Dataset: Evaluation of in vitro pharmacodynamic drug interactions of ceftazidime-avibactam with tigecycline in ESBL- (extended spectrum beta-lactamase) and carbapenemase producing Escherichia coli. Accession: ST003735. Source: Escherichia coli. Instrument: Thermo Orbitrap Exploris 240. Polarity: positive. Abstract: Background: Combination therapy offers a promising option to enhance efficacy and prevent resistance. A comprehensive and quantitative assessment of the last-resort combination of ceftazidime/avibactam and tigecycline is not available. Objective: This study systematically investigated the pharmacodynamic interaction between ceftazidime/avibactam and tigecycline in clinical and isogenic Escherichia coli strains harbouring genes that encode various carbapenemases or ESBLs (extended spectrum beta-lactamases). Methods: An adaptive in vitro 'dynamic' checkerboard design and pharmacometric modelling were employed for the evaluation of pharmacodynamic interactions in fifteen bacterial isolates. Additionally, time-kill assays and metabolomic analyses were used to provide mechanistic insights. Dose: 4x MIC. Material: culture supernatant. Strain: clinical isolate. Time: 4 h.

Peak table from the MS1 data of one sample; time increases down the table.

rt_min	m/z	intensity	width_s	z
8.19	410.203	8.5e5	4	-
8.19	291.134	7.4e5	10	1
8.19	171.076	6.3e5	6	-
8.19	291.170	5.3e5	12	-
8.20	283.126	6.6e5	4	-
8.22	82.945	4.7e6	6	-
8.22	299.960	1.5e6	3	-
8.22	242.938	1.3e6	3	-
8.22	279.131	1.2e6	4	-
8.22	297.189	9.6e5	3	-
8.22	265.116	7.5e5	4	1
8.22	319.171	6.9e5	3	-
8.22	301.957	5.4e5	4	-
8.23	174.014	6.1e6	5	-
8.23	184.980	3.0e6	4	-
8.23	309.988	2.1e6	5	1
8.23	252.967	1.7e6	4	-
8.23	284.910	7.3e5	10	-
8.23	445.963	6.8e5	4	-
8.23	320.954	6.0e5	4	-
8.23	388.942	5.7e5	4	-
8.25	352.897	6.6e6	8	1
8.25	556.859	6.0e6	7	-
8.25	624.846	5.5e6	7	-
8.25	692.834	3.8e6	7	1
8.25	828.808	2.0e6	6	1
8.25	614.818	2.0e6	8	1
8.25	838.837	1.9e6	6	1
8.25	558.856	1.9e6	7	1
8.25	626.843	1.7e6	7	-
8.25	682.805	1.6e6	8	1
8.25	548.827	1.5e6	9	-
8.25	162.050	1.3e6	7	-
8.25	750.792	1.2e6	7	-
8.25	818.779	9.1e5	7	-
8.25	752.789	7.7e5	7	-
8.25	820.777	6.2e5	7	-
8.25	896.796	5.7e5	6	1
8.25	298.025	5.7e5	6	-
8.25	194.022	5.6e5	8	-
8.25	513.950	5.3e5	6	-
8.26	634.875	6.5e6	6	1
8.26	702.862	4.5e6	6	1
8.26	770.850	2.7e6	6	1
8.26	294.939	2.5e6	7	1
8.26	760.821	2.5e6	6	1
8.26	176.066	2.0e6	8	1
8.26	296.009	1.2e6	7	-
8.26	312.040	6.1e5	7	-
8.28	160.034	3.1e6	9	1
8.28	134.019	6.1e5	8	-
8.28	210.050	5.7e5	8	-
8.30	122.081	5.8e6	4	-
8.30	616.814	1.3e6	8	1
8.30	226.959	5.8e5	7	-
8.30	830.805	5.7e5	6	-
8.33	546.830	2.2e6	9	-
8.33	395.078	1.3e6	6	1
8.33	672.776	8.5e5	6	-
8.33	674.773	8.4e5	10	-
8.33	463.065	6.6e5	6	-
8.33	373.096	5.2e5	5	-
8.34	410.856	4.0e6	10	-
8.34	412.853	2.4e6	10	1
8.34	327.090	2.1e6	6	1
8.34	536.802	1.2e6	6	-
8.34	538.799	1.1e6	6	-
8.34	606.786	9.6e5	6	-
8.34	604.789	9.4e5	6	-
8.34	594.760	7.4e5	6	-
8.34	664.744	6.8e5	6	-
8.34	732.731	5.8e5	5	-
8.34	453.036	5.7e5	5	-
8.34	662.747	5.3e5	5	-
8.36	82.945	6.8e6	7	-
8.36	305.108	3.3e6	6	1
8.36	206.894	2.7e6	6	-
8.36	400.827	2.5e6	6	-
8.36	402.824	2.4e6	6	-
8.36	342.868	1.7e6	8	-
8.36	468.814	1.6e6	6	-
8.36	460.783	1.5e6	6	-
8.36	283.126	1.4e6	6	1
8.36	390.798	1.4e6	6	-
8.36	470.811	1.3e6	6	-
8.36	344.866	1.2e6	7	-
8.36	385.049	1.1e6	6	1
8.36	458.786	9.9e5	6	-
8.36	445.251	9.5e5	5	-
8.36	450.754	9.3e5	6	-
8.36	528.770	9.3e5	6	-
8.36	518.741	8.7e5	6	-
8.36	596.757	8.7e5	5	-
8.36	332.840	8.6e5	6	-
8.36	526.773	7.9e5	6	-
8.36	404.821	7.7e5	6	-
8.36	363.067	7.6e5	6	-
8.36	586.728	7.5e5	6	-
8.36	479.235	7.2e5	5	1
8.36	423.269	7.1e5	6	-
